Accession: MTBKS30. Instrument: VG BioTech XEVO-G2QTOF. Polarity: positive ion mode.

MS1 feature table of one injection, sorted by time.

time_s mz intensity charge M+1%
226 769.335 2.9e2 - -
226 109.102 2.0e2 - -
227 85.028 8.6e2 - -
227 209.116 7.4e2 - -
227 235.133 6.9e2 - -
227 325.113 6.6e2 - -
227 621.241 5.9e2 - -
227 193.049 5.4e2 - -
227 155.106 4.8e2 - -
227 227.129 4.6e2 - -
227 1236.472 4.2e2 - -
227 147.042 3.9e2 - -
227 139.038 3.5e2 - -
227 141.088 1.9e2 - -
227 501.241 1.3e2 - -
228 603.269 9.0e2 1 40
228 253.147 4.9e2 - -
228 137.096 3.8e2 - -
228 622.259 3.4e2 - -
228 109.028 3.2e2 - -
228 203.184 2.4e2 - -
228 159.117 1.9e2 - -
228 193.155 1.9e2 - -
228 524.188 1.3e2 - -
229 203.178 5.7e2 - -
229 205.085 5.0e2 - -
229 417.178 3.9e2 - -
229 576.285 3.2e2 - -
229 601.241 2.1e2 - -
230 167.106 4.3e2 - -
230 189.126 2.3e2 - -
230 467.240 2.0e2 - -
230 149.093 1.9e2 - -
231 365.142 5.4e2 - -
231 389.214 4.8e2 - -
231 135.116 4.0e2 - -
231 217.154 3.2e2 - -
231 153.127 3.0e2 - -
231 233.116 2.3e2 - -
231 642.283 1.8e2 - -
